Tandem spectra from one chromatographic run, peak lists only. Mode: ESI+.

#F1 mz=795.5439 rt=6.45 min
795.5432 100
311.1014 15
149.0153 12
175.1347 11
299.2529 11
452.1667 11
793.8468 11
428.9364 11
583.1775 11
772.7830 10
515.1448 10
311.2697 10
368.2495 10
117.0898 9
538.8278 9
451.0599 9
700.9638 9
714.0718 9
751.0106 9
531.0712 9
775.5541 9
324.2171 9
615.7408 9
234.1747 8
394.8403 8
728.9374 8
559.1957 8
792.6151 8
457.1728 8
643.7854 8
662.0460 8
493.0263 7
717.6887 7
349.2666 7
482.0662 7
663.0335 7

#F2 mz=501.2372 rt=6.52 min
335.1521 100
353.1627 86
409.1902 58
317.1406 32
336.1593 18
410.1966 16
337.1542 14
411.1934 12
354.1637 10
149.0128 10
87.0479 10
408.2078 9
353.2417 9
339.1454 9
278.1026 9
319.1469 8
342.3279 8
270.1019 8
223.0245 8
471.0433 8
170.8960 8
181.0850 8
413.2033 8
273.1456 8
295.1984 8
238.1827 7
322.0513 7
353.2118 7
187.1132 7
298.1979 7
409.3412 7
203.0728 7
293.2105 7
318.1492 7
335.4080 7
405.1570 7

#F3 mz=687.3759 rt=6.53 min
409.1894 100
353.1621 29
410.1939 23
335.1507 23
354.1617 14
317.1495 12
353.1967 12
498.0841 11
411.1892 10
317.2001 10
336.1666 9
577.5309 9
412.2583 9
464.0413 9
516.3000 8
547.4677 8
337.2126 8
387.8754 8
551.4999 8
427.1305 8
499.3004 8
409.0396 7
372.1659 7
364.2395 7
483.9313 7
641.1899 7
315.1888 7
362.1180 7
535.6389 7
269.0477 7
371.1733 7
515.1173 7
425.1731 6
111.0791 6
389.1371 6
575.6311 6

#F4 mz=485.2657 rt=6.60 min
445.2326 100
195.0087 17
427.2202 12
325.2704 12
461.2024 10
327.1978 8
120.9706 7
374.1547 6
418.1352 6
417.1440 6
469.3617 6
144.0198 6
268.0407 6
427.9521 6
462.1969 6
463.2018 6
348.2673 6
395.2228 6
333.0054 6
406.9391 6
446.2404 6
219.1756 5
333.9747 5
149.1388 5
355.3966 5
424.1854 5
177.0018 5
340.1645 5
356.0302 5
301.1881 5
325.3270 5
485.2611 5
322.1508 5
481.1143 5
423.9397 5
419.1724 5

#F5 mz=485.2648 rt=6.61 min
445.2324 100
427.2194 61
325.2760 20
120.9667 20
446.2327 20
448.3363 17
296.1862 16
479.1938 14
146.0015 13
371.0852 13
444.1244 13
325.3117 13
167.0252 13
365.2683 13
184.1286 12
463.1980 12
468.3592 12
162.8840 12
177.8282 12
197.1255 12
274.9390 12
366.3405 12
211.1515 12
129.0592 11
460.1909 11
340.9463 11
443.1912 11
351.9762 11
437.2305 10
201.0128 10
471.2072 10
133.0897 10
327.1996 10
461.2029 10
478.9414 10
368.0356 10

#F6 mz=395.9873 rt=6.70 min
296.2957 100
173.0308 11
151.9976 11
233.1046 11
358.8452 11
243.1660 10
130.9994 10
381.0460 10
246.1323 10
87.0497 10
313.1975 10
273.9606 9
215.0981 9
123.0842 9
174.1098 9
193.1238 9
306.2218 9
308.2846 8
161.9591 8
379.0308 8
136.9331 8
209.0650 8
239.2328 8
240.9454 8
320.9994 8
254.0036 8
279.1541 8
133.0965 7
213.1404 7
223.0658 7
283.0068 7
288.9638 7
375.1512 7
112.0785 7
210.8250 7
279.1276 7

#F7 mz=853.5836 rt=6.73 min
853.5793 100
454.1683 15
734.0988 13
438.1999 13
428.2079 12
724.3021 11
645.1125 11
617.1868 10
849.6353 10
233.1840 10
467.2459 10
296.2891 9
567.2205 9
637.6013 9
702.0746 9
341.1558 9
543.5400 9
117.0941 9
357.1533 9
151.0069 9
152.0690 9
215.1422 9
702.4118 9
817.5679 9
617.0338 8
113.0193 8
176.1331 8
500.4030 8
595.1098 8
807.9901 8
814.0873 7
504.2435 7
849.1639 7
509.2241 7
531.3232 7
687.2838 7

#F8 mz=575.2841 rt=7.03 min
575.2833 100
458.2413 13
385.0423 13
439.2336 13
481.2166 12
109.1042 12
237.0833 11
316.9781 11
424.9284 11
569.4065 11
217.0832 11
305.2186 11
388.9696 11
455.3384 11
497.3981 11
388.0097 10
104.0478 10
78.9407 10
372.2323 10
525.2476 10
282.2761 9
346.9382 9
381.1097 9
419.3574 9
431.0396 9
243.1547 8
246.9793 8
399.1983 8
204.1484 8
304.9894 8
481.2863 8
393.9016 8
390.1703 8
540.6948 8
374.8641 7
419.2556 7

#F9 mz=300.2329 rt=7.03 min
300.2330 100
159.0683 46
172.0761 46
184.0771 37
282.2761 21
130.0724 17
156.0790 17
132.0167 15
242.1452 15
141.0750 14
168.0792 14
159.1588 13
160.0727 13
186.0875 13
245.1582 13
185.0815 12
187.0893 12
142.0518 11
100.9904 11
120.0491 11
189.0932 11
175.0640 11
298.2177 10
93.9304 10
173.0867 10
128.1038 9
228.1366 9
184.9393 9
83.9856 9
129.0686 9
146.0626 8
212.1064 8

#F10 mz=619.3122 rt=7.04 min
619.3144 100
553.3738 12
277.2322 11
149.0496 10
350.3196 9
168.0060 9
393.0223 9
311.2260 9
499.3567 9
228.1276 9
217.8923 9
400.8045 9
318.9241 9
601.0034 8
169.0124 8
310.9233 8
357.1278 8
362.1720 8
93.0730 8
482.4471 8
540.0017 8
390.0368 8
136.9244 8
527.4001 8
151.0024 8
291.9125 8
376.2390 7
420.2946 7
122.8621 7
274.9168 7
415.7624 7
529.2710 7
583.5774 7
193.0473 7
516.8754 7
314.1777 7

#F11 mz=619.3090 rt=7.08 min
619.3113 100
499.3741 7
124.9907 7
263.0399 6
390.3424 6
616.8860 6
341.0899 6
496.9939 5
305.0999 5
344.1772 5
341.3470 5
313.2968 5
195.0630 5
142.9367 5
493.1060 5
131.0032 5
239.1442 5
381.1323 5
214.9354 5
291.0976 5
306.9953 5
616.6442 5
284.8969 4
228.1362 4
339.2274 4
481.2114 4
497.2111 4
245.1360 4
549.2886 4
617.2861 4
321.2531 4
539.3525 4
469.9789 4
196.0610 4
351.9282 4
500.3557 4

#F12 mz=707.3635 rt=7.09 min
707.3656 100
324.0345 36
367.3744 28
131.0020 25
342.3529 21
363.3300 17
517.1638 16
324.0812 15
665.0112 15
673.3522 14
502.0188 14
552.4987 13
705.7460 13
115.0467 12
325.0356 12
701.3484 12
478.8159 12
421.2354 12
252.9124 12
431.0059 12
257.2525 11
343.0422 11
418.2338 11
638.8070 10
307.1416 10
324.9658 10
205.0295 10
341.3580 10
368.3744 10
496.8875 10
697.0381 10
113.1336 10
287.0247 10
566.5203 10
365.1739 9
415.2308 9

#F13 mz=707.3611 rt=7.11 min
707.3596 100
324.0261 23
606.4351 10
402.2134 10
112.9876 10
324.3421 10
368.3790 10
603.0989 10
461.0059 9
349.2627 9
326.0665 9
103.1188 9
462.2103 9
469.2718 8
616.1400 8
492.0245 8
252.8678 8
367.3640 8
320.2238 8
402.1217 8
263.9689 8
332.9587 8
339.3661 8
489.8442 7
338.0308 7
366.3786 7
539.2566 7
540.6516 7
565.5086 7
253.2442 7
525.9934 7
594.8525 7
123.0402 6
370.3810 6
700.6213 6
176.0644 6

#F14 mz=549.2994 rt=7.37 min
379.1677 100
380.1796 42
104.9904 20
233.1112 19
549.3031 18
343.8116 12
449.0393 12
319.2245 11
103.0360 10
146.0933 10
518.3571 10
202.0965 10
347.0036 10
368.3676 10
216.1053 9
131.0041 9
357.8896 9
547.3697 9
132.0757 8
337.2416 8
50.0303 8
147.0946 8
191.0878 8
369.2110 8
458.3290 8
215.1012 8
335.1130 8
347.1555 8
530.4706 8
133.9718 7
412.2217 7
420.2071 7
439.2029 7
301.1374 7
311.2027 7
388.9683 7

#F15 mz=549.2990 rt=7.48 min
379.1692 100
380.1701 36
104.9918 20
233.1098 17
381.1785 16
216.1171 12
457.1853 12
244.9926 11
546.4776 9
149.0104 9
155.0348 9
476.6950 9
316.3405 9
401.2931 9
149.1390 8
437.1850 8
400.9626 8
221.0842 8
189.1638 8
298.1534 8
379.2277 8
440.9798 8
128.1080 8
159.0856 8
119.0099 7
135.0034 7
383.1761 7
531.2451 7
234.9388 7
231.1726 7
128.9531 6
273.1227 6
356.6725 6
123.0028 6
276.7451 6
351.1340 6

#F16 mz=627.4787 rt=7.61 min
325.2366 100
326.2363 34
324.2602 10
143.8842 9
194.1118 9
324.0347 9
168.9863 8
184.9741 8
90.0560 7
323.1443 6
326.0669 6
82.9448 6
242.2995 6
167.1102 6
497.8935 6
565.2908 6
199.0142 6
309.1446 6
441.1765 6
178.2236 6
191.1129 6
250.0877 6
321.2460 6
356.2375 6
363.2542 6
134.8455 5
445.2676 5
625.3232 5
291.2772 5
324.9156 5
333.2893 5
165.0556 5
264.0887 5
441.3685 5
325.8890 5
451.1489 5

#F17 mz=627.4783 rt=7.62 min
325.2332 100
326.2381 63
448.0548 11
244.1285 10
611.3782 10
624.3497 10
365.0712 9
120.9413 9
96.0517 9
129.0548 9
283.1881 9
541.4059 9
212.1408 9
585.3977 9
625.2783 9
580.2003 9
147.1213 8
459.0110 8
127.0393 8
239.1319 8
300.0858 8
606.7862 8
329.2117 8
413.2603 8
459.1686 8
120.0793 7
181.9476 7
351.3205 7
325.1628 7
343.2484 7
380.9809 7
457.1899 7
538.2697 7
624.4534 7
246.0331 7
327.2417 6

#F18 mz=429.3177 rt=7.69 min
429.3215 100
427.2994 20
201.9866 14
119.9421 13
242.1694 13
324.3158 13
192.0208 11
135.0048 10
189.1584 10
336.7640 10
223.0454 10
123.1197 9
222.9237 9
371.2158 9
166.1094 8
184.9903 8
355.3599 8
200.1459 8
129.1067 7
297.3372 7
299.1326 7
427.3405 7
332.2230 7
326.3360 7
325.3277 6
409.9330 6
427.2090 6
217.0037 5
337.3224 5

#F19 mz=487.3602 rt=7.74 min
487.3609 100
477.0898 15
413.1709 13
311.2940 13
287.1692 13
177.0867 12
428.8742 12
301.0884 11
244.0288 11
272.0001 11
276.1567 10
271.0403 10
301.0401 10
313.1908 9
188.9587 9
136.0785 9
278.9884 9
199.0363 8
480.9360 8
466.3608 8
485.5726 7
334.9530 6

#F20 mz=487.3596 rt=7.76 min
487.3599 100
236.2018 13
135.0046 12
136.0739 11
427.2144 11
339.2306 10
95.0024 10
384.9290 10
112.9960 9
225.0746 9
273.1620 9
235.0941 8
149.0176 8
229.9500 8
278.0826 8
413.2558 8
375.9992 7
207.0609 7
162.0478 6
163.0566 6
334.8839 6
340.2235 6
432.2071 6
333.9823 6
320.9748 5
354.1770 5
319.2072 5
485.3404 5
365.1315 4

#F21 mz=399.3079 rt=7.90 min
399.3059 100
203.9887 18
163.1504 17
113.0319 13
123.1151 12
284.1686 12
141.0225 11
97.0987 11
149.1316 11
329.2075 11
99.0793 11
111.0067 10
283.2579 10
166.9763 10
179.1028 10
132.0985 10
126.1131 8
260.9157 8
293.1729 6
312.1186 6
294.1744 6
263.1651 5
381.2519 5

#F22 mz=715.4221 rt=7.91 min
577.5155 100
715.4214 49
315.1016 28
578.5213 28
425.2151 23
570.3630 21
195.0043 21
423.3149 19
97.1065 15
492.9285 14
531.2843 14
83.0877 13
86.0934 13
120.9630 12
265.2946 12
502.0401 12
470.3918 12
603.3085 12
281.1440 12
313.2716 12
365.1899 12
387.1316 11
379.1711 11
627.2671 11
351.9499 11
386.1075 11
99.1169 11
246.1356 11
424.3019 11
492.8800 11
247.2440 10
265.2539 10
438.1827 10
169.0933 10
308.2953 10
543.6274 10

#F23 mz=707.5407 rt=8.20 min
365.2681 100
109.0270 17
376.1572 17
379.1690 16
164.0134 15
313.2752 15
570.4487 15
551.6337 14
421.1653 14
111.9271 13
133.0782 13
565.5172 13
650.4092 13
385.0303 12
85.0233 12
537.4829 12
577.5116 12
419.2216 12
606.5748 12
147.1115 11
366.2735 11
651.3779 11
437.1888 11
599.4885 10
168.9757 10
384.8860 10
407.9667 10
415.1856 10
146.1774 10
181.1626 10
667.4062 10
169.1980 9
363.8183 9
498.2747 9
185.0739 9
562.4764 9

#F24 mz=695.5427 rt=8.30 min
365.2672 100
551.4973 25
353.2658 22
366.2691 21
354.2654 12
367.2651 11
120.9720 7
313.2702 6
552.5030 6
220.1485 6
283.2776 6
446.3525 6
355.2739 6
261.7165 5
382.8769 5
359.2191 5
640.4310 5
364.3007 5
239.2580 5
368.0605 5
562.3832 5
583.2980 5
365.3282 5
239.2304 4
351.1344 4
56.9505 4
351.2524 4
411.2585 4
565.4091 4
225.1048 4
365.8961 4
523.3668 4
317.1688 4
467.3151 4
436.2923 4
418.2746 4

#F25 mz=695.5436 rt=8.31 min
365.2664 100
353.2659 18
366.2699 16
551.4848 13
351.2541 13
552.5103 8
355.1245 8
551.5259 7
369.2085 6
353.2240 6
120.9744 6
523.4766 5
299.3430 5
293.0547 5
477.2390 5
692.4081 5
237.9809 5
164.9180 5
319.0625 4
222.1709 4
283.2723 4
356.2643 4
364.1722 4
452.0705 4
692.4597 4
464.9338 4
235.1070 4
165.1606 4
272.8507 4
363.3988 4
577.5994 4
624.3124 4
178.1018 4
607.7180 4
638.2906 4
396.1062 4

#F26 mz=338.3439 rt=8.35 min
224.1293 100
195.0903 32
225.1309 27
150.0907 26
336.2537 23
194.0834 13
240.1015 9
147.0781 8
54.9344 8
293.1873 8
121.0683 8
74.0195 8
110.1052 7
122.1013 7
206.8155 7
134.1056 7
141.0513 7
107.0766 7
93.0691 6
196.1140 6
226.1351 6
109.0990 6
306.2120 6
196.0890 6
324.3679 6
108.0828 6
214.1349 6
214.0854 5
81.9791 5
178.1176 5
121.0898 5
209.1003 5
225.0393 5
227.1287 5
112.0347 5
277.1923 5

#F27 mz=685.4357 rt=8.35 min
353.2658 100
685.4448 62
547.4691 36
519.2559 33
343.1162 23
522.4626 21
346.2866 21
517.2592 21
246.1207 20
682.4830 20
135.0026 20
544.4497 20
609.0513 20
413.2567 19
189.1395 18
261.0739 18
349.9325 18
387.1757 18
437.3438 18
414.2636 18
111.1150 17
549.4894 17
295.1580 17
213.0396 17
264.1471 17
419.2390 17
311.2614 16
313.0333 16
345.3069 16
384.3177 16
669.4741 16
228.0193 15
176.0648 15
184.0939 15
477.3602 15
496.2678 14

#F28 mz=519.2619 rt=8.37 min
519.2592 100
177.0879 15
139.1266 10
143.0842 9
149.0252 9
363.1862 8
445.2697 8
449.3774 8
95.0921 8
237.1473 8
147.0877 8
307.1063 8
225.1347 8
321.2390 8
399.2733 8
193.1355 7
516.3546 7
342.9541 7
465.0833 7
263.2044 6
125.1353 6
364.1734 6
419.2388 6
516.3668 6
251.0539 6
517.3564 6
414.4415 6
118.0945 5
186.9477 5
501.2800 5
325.2169 5
347.1489 5
473.1953 5
289.7594 5
309.1972 5
363.1559 5

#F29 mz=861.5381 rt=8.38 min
519.2585 100
520.2625 25
149.0203 13
387.6608 12
167.0872 12
565.5170 12
474.1341 11
187.1408 11
548.7672 11
721.3261 10
150.0559 10
228.9237 10
520.3577 9
703.2454 9
198.8604 9
519.3311 9
521.1863 9
844.0518 9
431.2620 9
445.3284 9
515.3755 9
760.4932 9
204.1653 8
441.2393 8
521.2545 8
452.0320 8
487.2747 8
164.9357 8
470.1946 8
529.1404 8
198.9162 8
523.2715 8
537.3942 8
381.1558 7
438.1463 7
535.2350 7

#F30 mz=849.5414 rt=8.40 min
519.2573 100
520.2670 38
551.5051 19
521.2723 15
113.1335 10
125.1597 9
519.3374 9
324.9622 9
186.1114 9
431.2576 9
519.0869 8
419.2345 8
365.0105 8
324.3282 8
523.0438 8
808.0152 8
522.2576 8
511.4069 7
517.4577 7
117.0834 7
271.1716 7
505.1504 7
313.2053 7
353.2614 7
516.2013 7
350.2371 7
483.8795 7
821.9111 7
549.4920 7
415.2348 7
419.3281 7
518.2339 7
203.1410 6
378.3315 6
494.4003 6
518.0547 6

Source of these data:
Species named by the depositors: Homo sapiens
Acquired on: maXis
Study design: Clinical bacterial isolates from cystic fibrosis patients were grown on Todd Hewitt agar and profiled by LC-MS. Runs include isolates of several species plus blanks and mixed controls.
Preparation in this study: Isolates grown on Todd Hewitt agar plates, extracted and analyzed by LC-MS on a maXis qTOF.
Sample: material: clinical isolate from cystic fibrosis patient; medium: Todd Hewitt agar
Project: CF Strains Todd Hewitt Agar
